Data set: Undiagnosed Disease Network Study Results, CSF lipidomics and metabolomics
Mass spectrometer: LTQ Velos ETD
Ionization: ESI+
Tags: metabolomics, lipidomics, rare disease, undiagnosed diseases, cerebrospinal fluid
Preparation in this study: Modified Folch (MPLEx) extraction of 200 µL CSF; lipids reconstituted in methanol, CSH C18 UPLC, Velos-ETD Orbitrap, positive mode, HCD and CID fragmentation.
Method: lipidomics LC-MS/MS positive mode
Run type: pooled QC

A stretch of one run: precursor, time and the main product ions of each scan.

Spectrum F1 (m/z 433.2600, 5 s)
S (above 50% of base peak)	98.9841
M (15-50%)	210.9510
W (below 15%)	265.9907, 325.2026, 419.9993, 241.7573, 220.9751, 97.0643, 107.0917, 402.3286, 100.0509, 315.7359, 340.7431, 377.7838, 170.9134

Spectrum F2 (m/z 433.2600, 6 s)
S (above 50% of base peak)	416.2393, 415.2076
M (15-50%)	320.8963, 373.2539, 322.9100, 345.1339, 375.1546, 398.2712, 289.1876, 275.1008, 329.1757, 303.2646, 389.2544, 397.2752
W (below 15%)	211.0796, 387.3365, 313.1921, 271.1642

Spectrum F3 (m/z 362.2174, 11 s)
S (above 50% of base peak)	345.2603
M (15-50%)	344.2705, 327.1881, 113.0936, 99.0683, 157.1105
W (below 15%)	97.0678, 285.2176, 299.1966, 302.1540, 232.2543, 101.1293, 303.1092, 271.2290, 215.1920, 257.2096, 277.1322, 141.1826

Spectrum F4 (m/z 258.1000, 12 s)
S (above 50% of base peak)	241.1248
M (15-50%)	223.1483, 240.1873
W (below 15%)	199.0900, 214.1763, 216.2703, 212.0341, 186.1997, 109.0726, 176.9189, 194.0958, 205.2463, 222.1670, 173.0093, 226.2343, 241.7346, 170.1221, 243.2877

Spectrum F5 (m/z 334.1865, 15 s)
S (above 50% of base peak)	317.1364
M (15-50%)	101.0620, 171.0646, 316.1939, 299.2026, 113.0647, 99.1043, 169.1548, 167.1232, 109.0948, 122.9947, 149.1450, 157.1182, 111.0931
W (below 15%)	257.2084, 131.1025, 271.1214, 155.1773

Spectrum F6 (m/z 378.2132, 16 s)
S (above 50% of base peak)	97.0646, 99.0442, 113.0592, 115.0750
M (15-50%)	101.0597, 360.2119, 360.1135, 336.9187, 137.0947, 93.9048, 262.2292, 164.0654, 337.9532, 334.7220, 316.2943, 169.0856, 96.8728, 93.0648

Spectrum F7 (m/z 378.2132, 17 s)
S (above 50% of base peak)	360.2297, 361.2491
M (15-50%)	343.0652, 99.1139, 101.1257, 141.1732, 315.2913, 320.3123, 319.3643, 97.1306, 248.2279
W (below 15%)	301.1946, 137.1303, 334.2415, 318.2874, 287.9190, 231.0167, 125.0693

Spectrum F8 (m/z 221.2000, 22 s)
S (above 50% of base peak)	203.1027
M (15-50%)	179.1754, 161.1609, 193.1428
W (below 15%)	175.1873, 163.1183, 204.1592, 113.1242, 149.1446, 177.0962, 165.0577, 147.1074, 111.0533, 151.0898, 109.1452, 123.0312, 125.1344, 145.0727

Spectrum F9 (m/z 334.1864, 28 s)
S (above 50% of base peak)	317.1482
M (15-50%)	316.0738, 171.0976, 101.1117, 115.1552, 169.1518, 113.1494, 109.1040, 299.0859
W (below 15%)	157.1041, 167.0611, 111.0919, 141.1524, 149.0651, 257.1982, 123.1427, 155.1749, 131.1425

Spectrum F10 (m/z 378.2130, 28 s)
S (above 50% of base peak)	99.0438, 97.0644, 360.1092, 101.0595, 115.0756, 141.0908, 113.0585, 123.0805
M (15-50%)	360.1894, 164.1060, 182.1437, 361.2260, 304.3256, 291.2807, 96.8569, 209.0619, 106.0644

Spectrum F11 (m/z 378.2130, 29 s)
S (above 50% of base peak)	360.2486, 361.2116
M (15-50%)	99.0782, 343.1603, 123.0353, 157.1182, 113.1247, 248.2473, 97.1195, 115.0140
W (below 15%)	111.1176, 334.0718, 359.1609, 318.2073, 293.1472, 316.1669, 101.1065, 137.1481

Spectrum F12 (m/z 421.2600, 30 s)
S (above 50% of base peak)	123.0805, 361.1654, 403.2454
M (15-50%)	363.1914, 403.1732, 180.1933, 99.0441, 108.9730, 316.2034, 120.9858, 106.0800

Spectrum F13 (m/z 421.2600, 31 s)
S (above 50% of base peak)	403.1831
M (15-50%)	361.1604, 404.2246, 333.1525, 385.2895, 377.1948, 375.2721, 321.1122
W (below 15%)	363.1490, 386.1440, 347.3413, 349.1978, 263.1062, 123.0878, 273.1930, 251.1638, 233.1072, 279.2043

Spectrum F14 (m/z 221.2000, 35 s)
S (above 50% of base peak)	221.1989, 203.1502
W (below 15%)	175.1529, 163.1888, 179.1324, 161.1265, 193.1688, 109.1055, 113.0694, 111.0292, 165.1856, 204.1138, 149.1741, 159.1163, 151.1392, 133.1780, 178.0614, 125.1540

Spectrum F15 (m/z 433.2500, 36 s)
S (above 50% of base peak)	98.9841
M (15-50%)	210.9509
W (below 15%)	208.9540, 197.0796, 265.9874, 312.7011, 204.8121, 373.4139, 172.8705, 165.8867, 159.1336

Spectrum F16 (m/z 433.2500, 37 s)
S (above 50% of base peak)	415.2307, 416.2685
M (15-50%)	321.0150, 373.2207, 359.2698, 322.8722, 345.1809, 275.1024, 375.1806, 285.0122, 389.1377, 305.0500, 387.2531
W (below 15%)	127.1383, 397.3240, 289.1681, 398.1726, 356.3998

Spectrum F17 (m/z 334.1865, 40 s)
S (above 50% of base peak)	317.1426
M (15-50%)	101.1231, 171.0585, 316.1859, 149.0521, 113.0171, 99.0746, 169.1094, 115.0694, 109.1051, 299.1406, 167.1008
W (below 15%)	111.1448, 157.0536, 257.1657, 155.0731, 123.1201, 125.1418

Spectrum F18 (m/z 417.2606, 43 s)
S (above 50% of base peak)	399.2259
M (15-50%)	329.2475, 400.1829, 400.8424, 357.1040, 361.1911, 355.2118, 297.2737, 285.2363, 255.1662, 313.1436
W (below 15%)	319.2523, 343.2320, 359.2494, 227.1812, 354.2086, 381.2776, 305.1193

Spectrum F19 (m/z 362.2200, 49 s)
S (above 50% of base peak)	345.1634
M (15-50%)	344.2890
W (below 15%)	157.1525, 99.1054, 115.1532, 327.1821, 285.1635, 97.0190, 113.1374, 302.1781, 232.2466, 317.3098, 123.1393, 299.1254, 319.2764, 219.1467, 141.1659, 95.0670

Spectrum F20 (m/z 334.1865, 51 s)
S (above 50% of base peak)	317.2126, 171.1461
M (15-50%)	101.0395, 316.1302, 149.0914, 97.0225, 113.0759, 115.0533, 169.0282, 167.0379, 299.0790, 108.9984, 99.0961, 257.1772, 157.1479, 111.1189, 141.0733, 123.0644

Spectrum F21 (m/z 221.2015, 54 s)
S (above 50% of base peak)	221.2040, 203.1349
M (15-50%)	193.2083
W (below 15%)	179.1938, 161.1476, 125.0608, 113.1407, 165.1459, 111.1099, 185.2072, 178.1813, 162.2016, 123.1046, 203.9931, 157.1325, 136.1792, 180.2215

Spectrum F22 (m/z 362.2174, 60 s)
S (above 50% of base peak)	345.1241
M (15-50%)	344.3432, 327.2043, 99.0251
W (below 15%)	157.0526, 302.0905, 113.0999, 101.1067, 123.0905, 299.1113, 232.1636, 285.1771, 211.0744, 317.0377, 95.0924, 318.3028, 303.1295, 275.1586

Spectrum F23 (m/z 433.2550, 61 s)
S (above 50% of base peak)	415.2336, 416.2599
M (15-50%)	321.0357, 323.0381, 373.1144, 375.1075, 313.2569, 345.2507, 398.2547
W (below 15%)	397.1926, 275.1696, 289.2157, 335.1853, 211.0943, 153.0725, 301.2040, 253.1846, 372.3553

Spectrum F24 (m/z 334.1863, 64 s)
S (above 50% of base peak)	317.1642
M (15-50%)	171.1543, 97.1024, 316.1371, 101.0979, 167.0747, 169.1694, 109.1347, 113.0897, 115.0105, 123.1056, 149.1172, 99.0009, 299.1120
W (below 15%)	111.1297, 257.1607, 131.1119, 141.1657

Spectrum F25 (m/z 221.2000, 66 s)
S (above 50% of base peak)	203.1921
M (15-50%)	161.1502, 175.1858, 193.1505, 163.0582
W (below 15%)	177.1227, 113.0883, 165.1859, 137.1628, 121.1460, 164.0307, 159.0301, 125.0976, 135.1414, 204.1866, 136.0948, 147.1572, 185.1907

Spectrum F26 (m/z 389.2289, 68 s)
S (above 50% of base peak)	372.2352, 371.2603
M (15-50%)	329.1868, 327.1096, 345.1706, 301.2208
W (below 15%)	269.2396, 354.2571, 343.2801, 346.8825, 333.1148, 331.3069, 279.2885, 257.1350, 353.3633, 273.1813, 183.2134, 283.2023

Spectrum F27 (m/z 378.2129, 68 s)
S (above 50% of base peak)	99.0436, 97.0646, 360.1095, 360.2204, 115.0747
M (15-50%)	141.0910, 152.8764, 106.0520, 301.8750, 175.1799, 360.7580, 120.1575, 146.1682, 209.1118, 106.0459

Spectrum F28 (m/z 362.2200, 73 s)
S (above 50% of base peak)	345.2005
M (15-50%)	327.2629, 344.2219, 99.0383
W (below 15%)	97.1290, 303.2165, 111.1517, 299.1354, 113.0399, 115.0641, 285.2075, 101.0922, 157.0840, 317.0354, 302.1786, 232.2057, 275.1968, 277.1046

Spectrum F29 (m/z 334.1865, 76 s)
S (above 50% of base peak)	317.1058
M (15-50%)	171.0690, 101.0330, 316.1012, 115.1334, 97.0517, 169.1246, 109.0684, 149.0529, 99.0363, 299.1625, 113.0458, 157.0464, 167.1396, 257.1703
W (below 15%)	141.1036, 204.1687, 123.1451

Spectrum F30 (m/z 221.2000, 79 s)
S (above 50% of base peak)	203.1312
M (15-50%)	175.2018, 179.1880, 163.1938, 193.1456
W (below 15%)	125.1342, 161.1689, 204.1030, 123.1038, 164.1995, 159.1719, 133.1274, 157.0516, 119.1079, 121.1205, 178.1885, 162.1114, 180.2332
